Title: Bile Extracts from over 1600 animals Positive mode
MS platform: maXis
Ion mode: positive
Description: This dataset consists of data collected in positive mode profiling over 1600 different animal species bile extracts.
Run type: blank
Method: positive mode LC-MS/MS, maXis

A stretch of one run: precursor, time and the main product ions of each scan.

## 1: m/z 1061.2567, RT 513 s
strong (>30%): 1061.2570 1059.2555
medium (5-30%): 1059.1198 811.5931
weak (<5%): 1058.9827 868.5259 836.6319 811.5378 810.5966 810.5287 752.5565 751.5146 627.5399 605.5496 599.4989 446.8850 441.2818 415.0407 358.0571 357.0816 356.0525 355.0312 301.0578 239.0848 227.0320 226.9530 200.9591 146.9772

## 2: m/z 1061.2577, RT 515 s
strong (>30%): 1061.2601 1059.2559
medium (5-30%): 810.6022 226.9451
weak (<5%): 1059.0049 812.5965 811.6035 810.5294 752.5292 751.5205 751.4958 627.5334 431.0867 430.1048 358.0546 239.0957

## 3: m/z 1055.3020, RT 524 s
strong (>30%): 429.0908 359.0302 356.0611 355.0664 299.0609 239.0930 226.9467 167.0538
medium (5-30%): 811.5861 810.5928 650.8650 504.1107 503.0862 447.9102 430.0957 418.9827 416.0246 415.0145 357.0671 300.0613 295.1024 281.0481 241.0898 240.0888 227.0441 225.0405 168.0358 146.9822

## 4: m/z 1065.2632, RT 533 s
strong (>30%): 1063.2557 1062.2548 1061.2496
medium (5-30%): 1065.2617 1060.2675 810.5934 226.9521 200.9525
weak (<5%): 1062.9613 1061.9139 1061.0725 1060.9551 1060.8761 812.5990 811.5878 752.5206 676.8431 650.8478 627.5294 437.2220 362.9307 270.9750 216.9276 158.9596 146.9801

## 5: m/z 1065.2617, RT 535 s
strong (>30%): 1063.2645 1062.2506 1061.2544
medium (5-30%): 1065.2563 1060.9832 1060.2750 1060.2235 995.6262 810.5964 226.9473
weak (<5%): 1061.9590 996.6261 811.5970 811.5377 777.5801 627.5289 520.8293 462.8807 448.8189 404.9095 362.9255 352.9083 243.9416 218.9186 216.9149 200.9588 158.9623 146.9754

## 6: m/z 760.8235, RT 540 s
strong (>30%): 184.0721
medium (5-30%): 420.8766 352.9013 226.9521 216.9225 200.9487 185.0797 158.9648
weak (<5%): 522.8543 490.8495 462.8521 420.9338 386.8344 368.3274 362.9118 354.8797 352.8090 336.9195 294.9401 286.9696 284.8971 242.9375 218.9221 185.0569 174.9563 148.9353 135.0020

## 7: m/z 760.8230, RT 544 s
strong (>30%): 226.9503 184.0724
medium (5-30%): 420.8871 362.9137 352.8842 294.9470 226.8712 216.9200 200.9503 158.9637
weak (<5%): 757.5562 514.9592 488.7719 422.8655 378.8305 359.8896 352.8055 294.9014 286.0078 284.9955 284.9094 260.8934 255.9760 229.9659 218.9128 185.0763 176.0643 124.9995

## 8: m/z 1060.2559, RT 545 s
strong (>30%): 1060.2565
medium (5-30%): 299.0587 239.0972 226.9521
weak (<5%): 1058.7338 810.5873 582.8688 582.8056 433.0747 431.0845 429.0906 420.8873 378.9141 361.0266 359.0284 357.0660 356.0558 355.0528 301.0500 300.0585 270.9777 240.0955 225.0456 216.9195 200.9490 158.9561 149.0410 146.9818

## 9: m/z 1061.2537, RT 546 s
strong (>30%): 1061.2565 1059.2562
medium (5-30%): 226.9509
weak (<5%): 1058.9650 811.6132 810.6071 810.5631 362.9174 357.0657 356.0657 300.0609 270.9763 239.0994 200.9509

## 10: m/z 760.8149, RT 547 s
strong (>30%): 226.9497 216.9212 184.0708
medium (5-30%): 420.8790 362.9287 352.8937 336.9250 320.8547 294.9325 244.9717 226.8837 218.9696 218.9123 200.9525 185.0783 158.9668 135.0046
weak (<5%): 524.8463 472.8923 422.8834 366.8655 352.8301 285.9459 284.9568 284.8008 242.9541 190.9083 185.0443

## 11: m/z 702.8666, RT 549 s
strong (>30%): 226.9494
medium (5-30%): 362.9200 294.9500 294.9016 216.9232 200.9518 184.0610 158.9676 135.0025
weak (<5%): 657.2428 429.3046 366.8809 363.9132 362.8448 227.9477 190.9289 185.0757 176.0644 162.9936

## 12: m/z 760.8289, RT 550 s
strong (>30%): 226.9520 216.9248 184.0733
medium (5-30%): 420.8956 352.8923 286.9265 227.9563 218.9218 201.9659 200.9500 158.9669 135.0013
weak (<5%): 758.5256 508.9256 423.2246 401.9979 394.8810 371.1760 367.3251 354.9099 336.9203 294.9348 270.9715 226.8815 185.0776

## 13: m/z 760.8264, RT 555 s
strong (>30%): 226.9542 216.9261 184.0714
medium (5-30%): 430.9086 420.8824 362.9299 354.8890 352.8921 336.9290 294.9337 218.9198 200.9545 185.0720 158.9619
weak (<5%): 508.7869 441.8860 426.8266 404.9127 394.8859 392.8959 352.7932 284.8904 259.9475 218.9830 218.8881 190.0820 148.9274 106.9653

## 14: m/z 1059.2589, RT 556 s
strong (>30%): 1059.2573
medium (5-30%): 359.0284 355.0663 299.0620 239.0945 226.9534
weak (<5%): 810.6022 503.0967 431.0913 430.0943 429.0855 420.8889 415.0342 373.0673 360.0216 358.0728 357.0626 356.0719 301.0643 300.0668 299.0263 270.9781 240.0890 225.0385 221.0762 200.9538 167.0554 158.9646

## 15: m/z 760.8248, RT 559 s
strong (>30%): 226.9507 216.9193 184.0723
medium (5-30%): 422.8772 421.8979 420.8781 362.9308 352.8967 294.9439 227.9500 218.9232 216.8842 200.9498 158.9657
weak (<5%): 489.7619 422.9507 386.8524 354.8601 344.8311 336.9127 284.9352 282.9171 218.9797 185.0761 162.0409 161.9720 135.0036

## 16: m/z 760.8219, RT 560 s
strong (>30%): 226.9521 216.9247 184.0728
medium (5-30%): 405.0773 362.9198 354.8932 352.9007 294.9377 284.9046 218.9182 200.9432 158.9594 135.0037 125.0059
weak (<5%): 488.8871 422.8840 420.8784 420.8442 369.9185 352.8609 289.0253 270.9697 233.8957 231.8962 227.9531 216.8658 176.0617 122.9663

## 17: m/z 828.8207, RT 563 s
strong (>30%): 226.9501 216.9227
medium (5-30%): 628.8308 569.3929 490.8698 488.8796 430.9043 426.8474 422.8384 421.8803 420.8904 404.9106 362.9274 354.8908 352.8929 352.7941 320.8577 294.9362 286.9594 284.9054 226.8905 219.0120 218.9249 200.9502 200.9181 184.0737 158.9655 108.0729

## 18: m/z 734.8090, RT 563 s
strong (>30%): 226.9497 200.9523 158.9668
medium (5-30%): 691.4858 404.9202 362.9226 340.7921 336.9300 328.9008 324.9178 310.9233 271.9698 270.9686 244.9050 216.9185 200.9123 189.1667 184.0738 177.0677 135.0027 134.0214

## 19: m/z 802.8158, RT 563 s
strong (>30%): 226.9532
medium (5-30%): 462.8778 394.8605 392.8838 362.9374 362.9095 336.9320 326.8950 270.9762 260.9399 258.9061 256.8625 244.9673 226.9139 218.9257 216.9204 200.9549 184.0727 158.9662 135.0007
weak (<5%): 569.3824 344.8560 176.9783 125.0033

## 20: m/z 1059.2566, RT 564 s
strong (>30%): 1059.2603
medium (5-30%): 359.0254 357.0703 356.0707 355.0716 299.0612 240.0932 239.0935 225.0417
weak (<5%): 811.6075 810.6048 582.8813 505.1132 491.0439 429.0948 420.8908 360.0307 358.0471 301.0632 300.0578 285.0088 241.0912 227.0464 226.9493 216.9174 168.0573 167.0569 158.9665

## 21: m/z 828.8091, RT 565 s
strong (>30%): 352.9000 226.9527 216.9208
medium (5-30%): 556.8560 492.9719 489.7457 488.8828 488.8541 430.9082 421.9097 420.8908 420.8568 404.9145 394.8307 362.9148 355.9075 354.8775 298.0237 294.9803 294.9300 284.9104 218.9256 201.9570 200.9553 200.9045 200.0909 184.0774 158.9652

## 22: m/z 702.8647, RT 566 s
strong (>30%): 226.9518 158.9655
medium (5-30%): 362.9212 294.9357 227.9561 200.9557
weak (<5%): 569.3713 430.8864 291.9117 270.9942 228.9580 135.0022

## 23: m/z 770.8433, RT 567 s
strong (>30%): 226.9517
medium (5-30%): 430.9097 362.9250 200.9485 184.0702 158.9646
weak (<5%): 767.7791 520.8458 514.7965 502.9074 430.8611 370.8843 294.9244 272.0196 227.9529 216.9216 216.8843 194.9793 135.0027

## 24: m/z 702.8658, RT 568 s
strong (>30%): 226.9512 158.9636
medium (5-30%): 362.9227 294.9334 216.9223
weak (<5%): 227.9569 200.9560 134.9415

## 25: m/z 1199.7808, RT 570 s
strong (>30%): 1199.7787
weak (<5%): 1197.7440 1197.6879 1186.0522 1062.2462 1061.2830 1060.3015 528.9502 525.3672 362.9319 226.9533 219.1734

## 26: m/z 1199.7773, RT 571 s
strong (>30%): 1199.7770
medium (5-30%): 226.9523
weak (<5%): 1197.7683 1197.6742 1197.5940 1061.2670 1060.2778 1060.2271 907.2783 811.6100 810.5737 724.8008 692.8328 652.9433 624.8622 619.2928 582.8766 520.7917 430.8978 420.8582 362.9280 294.9398 286.9957 216.9273 200.9430 135.0065

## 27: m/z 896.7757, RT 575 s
strong (>30%): 352.8981 226.9519 216.9208
medium (5-30%): 828.6942 626.8604 556.8588 556.8283 488.8654 430.9232 430.8827 422.8681 420.8994 420.8743 404.9361 378.9109 362.9271 336.8600 326.8976 316.8572 313.0260 294.9447 286.9613 285.9346 270.9789 218.9229 200.9430 184.0743 158.9591

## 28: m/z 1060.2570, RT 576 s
strong (>30%): 1060.2598
medium (5-30%): 357.0630 226.9489
weak (<5%): 810.6027 582.8487 472.8944 447.8942 431.0878 430.9107 430.0891 429.0866 380.9514 359.0305 358.0801 356.0669 355.0715 352.8938 301.0587 300.0564 299.0650 270.9761 241.0966 240.0960 239.0902 225.0358 200.9483 167.0550 158.9588

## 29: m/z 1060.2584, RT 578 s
strong (>30%): 1060.2623
medium (5-30%): 357.0717 299.0586 239.0945 226.9534
weak (<5%): 810.6095 505.1089 430.9135 430.0883 429.0891 420.8914 415.0498 373.0691 360.0302 359.0321 356.0679 355.0698 336.9294 301.0566 300.0689 270.9765 241.0910 240.0984 240.0777 227.9561 225.0392 216.9246 158.9597

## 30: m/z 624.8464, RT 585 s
strong (>30%): 622.0328 226.9508 216.9262
medium (5-30%): 623.0313 621.9152 558.0132 541.0118 540.0031 477.9827 475.9950 455.9867 331.9441 309.9511 218.9187 158.9642
weak (<5%): 622.9576 413.9739 393.9627 371.9510 354.9192 352.8920 352.0244 274.9410 268.9237 228.9733 221.0594 204.9705 200.9444

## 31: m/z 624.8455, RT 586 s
strong (>30%): 622.0271 226.9511 216.9230 158.9674
medium (5-30%): 623.0413 623.0005 621.9116 541.0058 540.0037 477.9906 455.9886 413.9700 352.8868 294.9345 291.9178 218.9163 200.9470
weak (<5%): 557.9833 540.9646 493.9906 475.9889 421.2272 393.9470 351.9563 329.9546 311.2644 227.9368 134.9949

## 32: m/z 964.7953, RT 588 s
strong (>30%): 226.9525 216.9253
medium (5-30%): 624.8556 488.8763 474.9521 430.9095 423.8752 422.8743 421.8985 420.8857 420.8415 362.9212 354.8777 352.8927 302.2375 294.9391 270.9756 218.9187 158.9654
weak (<5%): 608.8795 560.5311 556.8485 362.8530 356.0625 299.1801 283.9656 270.9281 200.9601

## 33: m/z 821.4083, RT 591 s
strong (>30%): 686.4370 685.4321
medium (5-30%): 687.4401 226.9520
weak (<5%): 685.2551 685.2239 218.9260 216.9216 156.1360

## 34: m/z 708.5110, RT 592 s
strong (>30%): 663.4536 608.3878 607.3854 552.3270 551.3208 495.2622
medium (5-30%): 664.4574 609.4083 608.3311 607.2816 553.3195 496.2689 496.1633 440.1963 439.2027 383.1265 226.9507 216.9247 200.9491 176.0596 158.9645 135.0019
weak (<5%): 551.2105 497.2795 437.1966 369.8862 164.9295 107.9355

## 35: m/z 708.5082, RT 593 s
strong (>30%): 663.4571 608.3898 607.3857 552.3258 551.3232 496.2672 495.2636
medium (5-30%): 665.4614 664.4648 609.3951 608.3260 553.3319 551.1135 495.1644 439.1969 337.0242 336.9244 303.9568 300.9820 226.9440 218.9136 216.9214 200.9545 158.9653 134.9912
weak (<5%): 705.4828 316.8744 176.0622

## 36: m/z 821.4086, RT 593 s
strong (>30%): 686.4378 685.4310
medium (5-30%): 687.4373 686.3531 226.9505 218.9068 216.9230
weak (<5%): 727.4697 726.4661 688.4541 685.2964 546.9807 422.8749 413.0829 410.8577 352.8905 342.8659 336.9239 310.9278 294.9337 200.9503 175.0412 158.9709 157.0831 134.0192

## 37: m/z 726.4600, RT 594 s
strong (>30%): 686.4373 685.4323
medium (5-30%): 687.4425

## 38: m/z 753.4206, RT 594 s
strong (>30%): 686.4391 685.4332 226.9542
medium (5-30%): 687.4430 686.3141 607.3715 495.2613 362.9164 352.8771 342.8640 270.9777 218.9171 216.9214 200.9402 162.0506 158.9514
weak (<5%): 688.4258 686.2247 685.2027 410.8649 404.9237 384.0679 285.0370 227.9568 208.8895 176.0368

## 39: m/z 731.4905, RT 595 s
strong (>30%): 687.4399 686.4345
medium (5-30%): 688.4329 686.3685 226.9513 158.9615
weak (<5%): 705.4893 688.6072 688.3370 687.3113 687.2760 687.2055 686.2789 685.4190 551.2184 392.8892 227.9480 218.9185 216.9184 200.9606 200.9284 135.0108

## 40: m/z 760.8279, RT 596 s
strong (>30%): 352.9007 226.9524 216.9224
medium (5-30%): 540.8788 430.9102 420.8787 362.9017 354.9093 354.8809 353.9081 336.9113 294.9376 284.9138 265.9664 228.9530 227.9638 222.9726 218.9191 200.9525 200.8638 184.0673 162.0418 158.9672 134.9975 102.1314 102.0850 101.0715 98.0753

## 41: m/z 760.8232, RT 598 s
strong (>30%): 226.9527 216.9174
medium (5-30%): 422.8849 420.8765 362.9188 354.8896 352.8867 294.9355 284.9079 218.9184 200.9247 184.0698 184.0466 158.9631 101.0727 98.0678
weak (<5%): 558.8431 420.8090 418.9939 268.9422 200.9554 134.9983 134.0075

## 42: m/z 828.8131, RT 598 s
strong (>30%): 226.9505 216.9230
medium (5-30%): 743.9233 488.8858 430.9145 422.8794 420.8982 420.8595 362.9264 354.8840 352.8825 294.9406 227.9586 218.9139 216.8408 200.9574 158.9576 134.9986
weak (<5%): 495.2446 378.9153 286.9675 258.9208

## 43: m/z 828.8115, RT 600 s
strong (>30%): 226.9511 216.9220
medium (5-30%): 488.8452 430.9168 422.8720 420.8787 363.9322 362.9315 354.8884 352.8932 352.8274 336.9254 294.9456 294.9279 243.9542 227.9370 226.8875 218.9224 218.9054 218.8723 216.8755 200.9554 166.0987 158.9670
weak (<5%): 624.8809 490.0439 295.8369 286.8951

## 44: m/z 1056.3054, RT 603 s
strong (>30%): 429.0890 359.0240 356.0696 355.0712 300.0617 299.0597 239.0927 226.9499 225.0455
medium (5-30%): 503.1062 448.9350 430.9119 415.0392 369.1257 360.0299 357.0693 355.0132 312.0408 301.0134 294.9442 241.0899 240.0963 226.0432 221.0802 216.9209 168.0585 167.0533 158.9615

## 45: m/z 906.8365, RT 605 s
strong (>30%): 226.9486
medium (5-30%): 498.8959 498.8534 430.9040 362.9259 294.9393 158.9660
weak (<5%): 653.5613 634.8879 566.8945 430.8188 317.0115 310.9344 298.0263 227.9490 216.9232 160.9858

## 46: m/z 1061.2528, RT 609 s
strong (>30%): 1061.2542 1059.2583
medium (5-30%): 1059.0425 430.9086 239.0899 226.9419
weak (<5%): 1058.9109 506.1007 488.8750 431.0826 429.1032 420.8765 380.9351 374.0695 360.0253 357.0735 356.0676 355.0580 352.9026 301.0475 300.0592 299.0692 294.9251 241.0968 240.0942 216.9146 167.0569 158.9674

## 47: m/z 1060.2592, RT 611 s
strong (>30%): 1060.2594
medium (5-30%): 355.0654 299.0611 239.0959 226.9524
weak (<5%): 506.1230 432.1025 431.1014 430.8905 429.0996 429.0636 416.0359 373.0701 361.0254 360.0164 357.0836 357.0466 356.0644 301.0536 300.0650 295.0903 270.9827 241.0938 225.0405 216.9266 168.0531 167.0520 158.9661

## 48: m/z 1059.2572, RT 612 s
strong (>30%): 1059.2595
medium (5-30%): 429.0825 359.0279 357.0630 356.0735 355.0712 299.0505 239.0927 226.9545 225.0372 167.0508
weak (<5%): 498.8961 432.0768 431.0775 430.9201 430.0965 418.9988 374.0962 362.9230 361.0329 300.0588 295.1016 294.9393 241.0993 240.0975 226.0402 200.9432 158.9612

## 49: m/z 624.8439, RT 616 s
strong (>30%): 622.0234 226.9487
medium (5-30%): 623.0302 621.8866 558.0111 540.0102 477.9846 455.9555 227.9451 218.9177 216.9209 158.9635
weak (<5%): 622.9675 622.8371 622.2712 557.9686 477.9456 455.9995 413.9472 353.9603 351.9630 310.9911 228.9599 226.8857 225.9900 217.9146 216.8762 200.9473

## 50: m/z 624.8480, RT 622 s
strong (>30%): 622.0268 226.9500 216.9189
medium (5-30%): 623.0305 621.9509 558.0078 540.0026 539.9528 477.9890 455.9652 413.9820 393.9721 354.8951 352.9005 351.9610 311.9230 311.2912 227.9583 218.9321 200.9474 158.9631
weak (<5%): 476.0125 415.9689 371.9702 218.9118 210.9790 120.0042 98.9847

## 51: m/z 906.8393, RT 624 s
strong (>30%): 362.9245 226.9501
medium (5-30%): 498.9021 431.9146 430.9082 430.8661 294.9311 158.9736
weak (<5%): 634.8835 580.9711 502.8902 410.8372 228.9608 227.9607 218.9173 217.9271 212.9078
